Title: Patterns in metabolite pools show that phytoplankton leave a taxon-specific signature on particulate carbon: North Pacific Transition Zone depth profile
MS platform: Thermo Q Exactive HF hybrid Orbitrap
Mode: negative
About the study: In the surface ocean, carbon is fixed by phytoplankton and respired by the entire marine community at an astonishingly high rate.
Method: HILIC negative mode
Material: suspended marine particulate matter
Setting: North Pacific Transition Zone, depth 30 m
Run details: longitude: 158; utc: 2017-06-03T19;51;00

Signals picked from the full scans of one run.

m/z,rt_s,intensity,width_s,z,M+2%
71.013,326,8.7e6,39,-,-
337.907,328,3.0e6,107,-,-
103.039,329,1.5e6,52,-,-
83.024,329,7.0e5,4,-,-
61.017,332,1.2e6,12,-,-
60.983,332,1.1e6,8,-,-
60.967,333,1.4e6,6,-,-
61.017,334,6.9e5,15,-,-
106.040,335,2.3e6,4,-,-
136.040,335,1.4e6,21,1,-
83.024,335,7.2e5,4,-,-
62.996,336,7.1e6,13,-,-
172.007,340,3.0e6,15,-,-
60.870,340,6.8e5,4,-,-
61.017,344,6.9e5,10,-,-
179.087,346,2.5e6,27,1,-
60.983,346,1.2e6,11,-,-
243.063,349,8.8e5,26,-,-
60.870,354,8.3e5,9,-,-
164.071,360,2.9e6,27,-,-
103.039,360,1.6e6,112,-,-
106.040,363,2.8e6,4,-,-
83.024,363,1.2e6,4,-,-
107.035,363,7.6e5,5,-,-
60.870,364,7.2e5,7,-,-
60.967,365,1.3e6,7,-,-
60.983,368,1.2e6,22,-,-
61.017,373,1.1e6,14,-,-
60.967,377,1.4e6,11,-,-
61.115,385,8.7e5,14,-,-
60.870,385,8.4e5,6,-,-
83.024,387,2.0e6,3,-,-
107.035,387,1.0e6,4,-,-
106.040,388,3.5e6,4,-,-
109.040,388,9.3e5,4,-,-
212.093,391,6.6e5,21,-,-
135.030,392,7.8e5,27,-,-
60.983,394,1.0e6,10,-,-
60.870,396,6.6e5,5,-,-
106.040,398,3.1e6,5,-,-
60.008,398,2.5e6,21,1,-
79.956,399,7.0e5,33,-,-
60.983,401,1.1e6,10,-,-
94.980,402,1.9e7,33,-,-
96.976,402,8.0e5,31,-,-
60.008,404,2.8e6,17,-,-
60.967,404,9.0e5,4,-,-
114.935,405,2.2e6,5,-,-
106.040,408,2.2e6,6,-,-
114.935,411,2.4e6,10,-,-
283.131,412,2.5e6,23,-,-
60.983,415,1.1e6,10,-,-
60.967,420,1.4e6,10,-,-
61.001,420,1.2e6,34,-,-
130.086,421,6.9e6,20,1,-
60.983,421,1.0e6,7,-,-
60.008,424,2.9e6,11,-,-
60.008,431,3.0e6,7,-,-
109.040,431,7.6e5,6,-,-
107.035,431,7.0e5,7,-,-
60.870,432,6.9e5,13,-,-
114.935,433,2.0e6,4,-,-
60.983,434,1.0e6,14,-,-
106.040,437,2.4e6,4,-,-
83.024,437,8.3e5,4,-,-
114.935,439,2.1e6,9,-,-
60.008,440,3.2e6,11,1,-
94.980,444,2.1e6,16,-,-
178.072,448,4.9e6,18,-,-
123.901,448,9.3e5,117,-,-
116.071,449,2.3e6,18,-,-
114.935,450,2.1e6,9,-,-
103.039,452,1.2e6,27,-,-
148.043,453,1.0e6,11,-,-
106.040,454,2.9e6,4,-,-
83.024,454,9.6e5,4,-,-
60.008,455,2.7e6,10,-,-
60.967,456,1.4e6,9,-,-
60.983,456,1.2e6,7,-,-
61.017,456,9.2e5,10,-,-
60.008,458,2.7e6,4,-,-
62.996,459,8.1e6,246,-,-
114.935,460,2.0e6,6,-,-
368.070,460,9.7e5,5,-,-
60.870,460,8.3e5,10,-,-
94.980,461,3.7e6,55,-,-
124.990,462,3.7e7,39,1,4
79.956,462,6.9e5,39,-,-
106.040,463,2.7e6,5,-,-
107.035,463,9.6e5,6,-,-
60.008,464,2.8e6,5,-,-
128.034,465,4.3e6,9,1,-
114.935,465,1.9e6,4,-,-
60.983,467,1.1e6,15,-,-
60.870,468,7.1e5,16,-,-
152.038,470,7.7e5,14,-,-
61.001,471,1.3e6,37,-,-
103.039,472,1.3e6,84,-,-
60.992,473,7.3e8,583,1,-
109.005,475,7.5e5,9,-,-
139.016,475,4.0e6,9,1,-
106.040,476,3.0e6,4,-,-
60.983,476,1.2e6,4,-,-
267.074,476,1.1e6,21,-,-
107.035,476,1.1e6,7,-,-
61.016,478,8.7e5,10,-,-
61.995,479,1.1e7,583,-,-
61.115,480,8.8e5,54,-,-
60.870,480,8.2e5,8,-,-
60.008,481,3.2e6,17,1,-
136.040,482,2.1e6,14,1,-
203.082,482,8.5e5,17,-,-
109.040,482,7.9e5,5,-,-
60.983,485,1.2e6,10,-,-
61.017,486,1.1e6,12,-,-
60.967,488,1.6e6,10,-,-
61.018,488,7.1e5,6,-,-
60.870,490,8.2e5,16,-,-
345.131,490,7.1e5,13,1,-
106.040,493,2.1e6,4,-,-
242.078,493,7.0e5,12,-,-
60.008,496,3.5e6,17,1,-
80.964,497,1.5e6,149,-,-
60.983,503,1.1e6,6,-,-
61.017,503,9.5e5,6,-,-
150.041,505,4.6e6,12,1,-
60.983,509,1.1e6,14,-,-
80.916,509,8.7e5,4,-,-
116.071,518,1.2e6,24,-,-
392.820,519,1.1e6,15,-,-
138.022,519,1.0e6,21,-,-
299.686,519,7.5e5,49,-,-
60.870,519,7.2e5,6,-,-
303.682,520,3.4e6,49,-,-
301.684,520,2.5e6,49,-,-
390.822,520,9.2e5,14,-,-
305.680,521,1.7e6,49,-,-
60.967,521,1.4e6,6,-,-
61.017,522,1.1e6,5,-,-
178.844,522,7.4e5,44,-,-
182.825,525,9.7e5,38,-,-
180.842,525,7.3e5,44,-,-
160.842,526,8.6e5,35,-,-
106.040,530,5.3e6,5,1,-
107.035,530,1.4e6,5,-,-
83.024,530,1.3e6,4,-,-
109.040,530,1.1e6,5,-,-
91.029,530,6.5e5,6,-,-
145.051,530,6.5e5,5,-,-
60.983,532,1.2e6,6,-,-
128.034,534,1.9e6,11,-,-
142.916,537,1.8e7,32,-,-
78.918,537,1.1e8,27,-,-
140.919,537,1.7e7,31,-,-
224.763,538,2.3e6,34,-,-
226.761,538,6.8e5,28,-,-
80.916,539,1.4e8,27,-,-
222.765,539,3.4e6,31,-,-
152.995,539,1.7e6,12,-,-
220.767,539,1.2e6,34,-,-
155.001,540,6.1e6,13,-,-
60.008,541,2.6e6,49,-,-
94.980,543,1.7e6,33,-,-
106.040,545,1.9e6,9,-,-
114.055,546,9.5e5,16,-,-
60.870,547,8.1e5,4,-,-
60.983,548,1.0e6,13,-,-
139.016,549,2.9e6,10,1,-
60.983,551,9.6e5,5,-,-
61.017,553,8.0e5,12,-,-
169.849,555,1.9e6,52,-,-
167.851,555,1.3e6,27,-,-
390.822,555,7.9e5,16,-,-
60.983,559,1.0e6,6,-,-
337.907,559,9.6e5,14,-,-
106.040,562,2.1e6,7,-,-
94.980,564,1.8e6,31,-,-
123.901,564,1.2e6,5,-,-
60.983,564,1.1e6,5,-,-
60.967,566,9.6e5,4,-,-
61.017,566,7.9e5,5,-,-
123.901,567,1.4e6,12,-,-
346.872,567,7.2e5,13,-,-
60.983,568,9.1e5,6,-,-
60.008,570,2.0e6,11,-,-
178.815,573,9.4e5,12,-,-
60.983,576,9.1e5,9,-,-
114.935,576,8.6e5,48,-,-
169.833,577,1.5e6,24,-,-
167.836,577,1.1e6,25,-,-
171.831,577,7.4e5,26,-,-
106.040,579,2.1e6,8,-,-
60.008,579,2.0e6,24,1,-
185.022,580,7.7e5,10,-,-
134.894,582,8.6e5,33,-,-
244.083,584,2.8e6,12,1,-
60.967,588,6.7e5,4,-,-
180.044,595,1.0e6,10,-,-
152.995,599,8.0e6,11,1,-
217.048,599,2.2e6,24,-,-
